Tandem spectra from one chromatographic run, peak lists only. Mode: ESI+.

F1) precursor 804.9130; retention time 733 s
146.1885 <100>
227.0602 <76>
363.1022 <32>
431.1150 <27>
635.1798 <27>
499.1388 <18>
159.0408 <17>
703.2031 <15>
803.0778 <14>
536.8284 <14>
466.7470 <13>
802.0687 <13>
295.0804 <12>
266.0963 <11>
641.4238 <11>
366.1112 <10>
719.2595 <10>
507.7088 <10>

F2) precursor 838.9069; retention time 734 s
227.0077 <100>
567.0286 <44>
431.0160 <42>
703.0350 <38>
635.0299 <31>
363.0146 <25>
228.0095 <20>
499.0220 <19>
158.9985 <15>
771.0446 <15>
586.5920 <14>
834.7548 <12>
585.5862 <10>
291.2631 <10>
705.0767 <9>
568.0421 <8>
563.6000 <8>
432.0087 <7>

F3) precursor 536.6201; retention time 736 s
534.4799 <100>
533.4962 <76>
158.1923 <67>
263.2276 <66>
496.6569 <64>
534.7048 <64>
333.1013 <58>
283.1225 <55>
521.2650 <55>
283.9704 <53>
503.2163 <53>
512.7844 <53>
519.7031 <53>
215.1127 <52>
266.0282 <52>
282.3385 <52>
300.1281 <52>
456.4169 <52>

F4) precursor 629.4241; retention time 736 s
227.0055 <100>
422.9941 <77>
627.5156 <73>
185.1784 <61>
280.0466 <60>
585.0201 <60>
312.3594 <53>
158.9975 <51>
595.4885 <51>
363.0163 <49>
108.1065 <48>
372.8752 <48>
210.0953 <47>
247.1485 <47>
595.7022 <47>
346.2953 <45>
439.2880 <45>
277.0007 <44>

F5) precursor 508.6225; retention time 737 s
227.0621 <100>
506.7747 <74>
439.3580 <57>
506.8100 <57>
371.3411 <37>
505.7929 <33>
442.5178 <27>
481.5223 <27>
506.2750 <24>
482.7680 <23>
373.3413 <23>
301.3232 <22>
486.8571 <22>
435.3802 <21>
488.3691 <21>
285.0154 <21>
237.0522 <20>
386.6811 <20>

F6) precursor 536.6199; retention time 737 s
265.1932 <100>
533.8288 <98>
277.2726 <89>
505.5542 <85>
534.8183 <84>
533.6592 <82>
88.1158 <77>
267.0896 <77>
331.3380 <77>
518.8216 <77>
405.1176 <74>
188.1704 <72>
410.2120 <72>
533.5880 <71>
114.1374 <67>
478.7846 <67>
499.5570 <67>
508.8042 <67>

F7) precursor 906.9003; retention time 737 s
227.0611 <100>
363.1005 <34>
904.9957 <29>
703.2010 <27>
904.0063 <22>
431.1212 <19>
635.1826 <19>
499.1380 <18>
567.1646 <18>
839.2574 <17>
159.0394 <17>
771.2244 <15>
519.4974 <13>
295.0822 <12>
521.5009 <11>
460.4533 <11>
606.5764 <10>
520.4960 <10>

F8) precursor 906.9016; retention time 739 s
227.0604 <100>
363.1020 <36>
703.2029 <27>
771.2198 <26>
499.1505 <24>
159.0406 <20>
635.1799 <17>
295.0802 <17>
905.0091 <17>
431.1209 <16>
228.0613 <16>
567.1683 <13>
773.2161 <13>
492.4830 <12>
607.5668 <12>
606.5739 <11>
519.4932 <10>
521.5012 <9>

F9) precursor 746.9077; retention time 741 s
709.7237 <100>
710.7271 <56>
745.1972 <42>
227.0618 <41>
711.7253 <36>
541.1673 <28>
431.1217 <24>
685.7625 <22>
363.1044 <21>
720.2033 <21>
201.0505 <21>
558.8135 <21>
743.1750 <19>
744.8986 <18>
244.0573 <18>
214.2634 <16>
320.3799 <16>
417.5097 <16>

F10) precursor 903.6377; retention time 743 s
227.0608 <100>
703.2064 <41>
363.1052 <41>
159.0409 <37>
635.1860 <35>
771.2194 <28>
431.1208 <24>
607.5510 <16>
519.4916 <16>
624.5976 <13>
772.2243 <13>
295.0838 <13>
520.4993 <12>
567.1638 <12>
606.5783 <11>
506.4720 <10>
704.2037 <10>
902.0060 <10>

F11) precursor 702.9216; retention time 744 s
431.1232 <100>
227.0603 <46>
363.1019 <28>
499.1425 <27>
700.8069 <17>
567.1596 <15>
159.0402 <12>
432.1196 <10>
635.1747 <9>
295.0786 <8>
569.1633 <4>
501.1418 <4>
700.3440 <3>
699.9257 <3>
364.1067 <3>
433.1339 <3>
115.8985 <3>
119.1395 <3>

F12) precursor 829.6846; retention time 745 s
573.6909 <100>
227.0623 <58>
363.0913 <38>
575.7002 <37>
574.6931 <36>
828.1081 <33>
693.1617 <27>
279.3262 <25>
159.0386 <23>
99.1275 <22>
311.1547 <22>
499.1554 <22>
353.0732 <20>
291.3080 <20>
663.0485 <20>
301.3113 <17>
567.1624 <17>
219.0178 <16>

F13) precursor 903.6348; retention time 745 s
227.0604 <100>
703.2098 <36>
771.2261 <28>
363.1003 <28>
499.1391 <26>
635.1810 <24>
661.6327 <22>
494.8026 <21>
431.1241 <19>
567.1572 <18>
538.5083 <15>
495.5032 <15>
522.4751 <15>
766.8440 <13>
703.7405 <12>
902.1285 <12>
467.7885 <12>
886.9914 <12>

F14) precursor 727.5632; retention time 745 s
685.7660 <100>
686.7719 <40>
687.7731 <18>
686.8821 <4>
227.0595 <4>
688.7774 <3>
363.1111 <3>
263.2680 <3>
159.0374 <3>
685.8661 <3>
502.6759 <2>
657.7009 <2>
688.0800 <2>
525.0889 <2>
629.4621 <2>
387.1782 <2>

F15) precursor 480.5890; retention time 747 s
478.5363 <100>
216.9254 <69>
256.2995 <69>
192.1423 <50>
416.7328 <43>
232.9077 <42>
347.0915 <41>
307.2318 <41>
477.2582 <41>
311.3439 <38>
226.9467 <37>
222.9072 <36>
341.1298 <36>
438.1583 <36>
442.2918 <36>
477.4906 <36>
478.1542 <36>
291.9432 <35>

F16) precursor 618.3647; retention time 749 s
315.0570 <100>
577.2882 <82>
521.2236 <79>
333.0670 <76>
522.2272 <51>
335.0659 <50>
579.2844 <49>
317.0556 <41>
523.2228 <40>
316.0587 <33>
578.2878 <31>
580.2876 <25>
334.0695 <16>
318.0545 <13>
336.0693 <12>
565.2463 <11>
524.2322 <9>
299.0288 <9>

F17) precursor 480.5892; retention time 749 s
478.5387 <100>
256.2964 <70>
247.1761 <56>
478.5130 <52>
226.9427 <40>
307.1076 <37>
413.8796 <36>
436.9448 <36>
194.1539 <35>
477.4474 <35>
184.9164 <34>
441.2726 <26>

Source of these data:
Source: Cyanobacteria
MS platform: maXis
Preparation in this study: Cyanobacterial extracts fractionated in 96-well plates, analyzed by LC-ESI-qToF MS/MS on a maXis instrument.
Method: LC-ESI-qToF MS/MS, maXis
Study: Cyanobacteria
Accession: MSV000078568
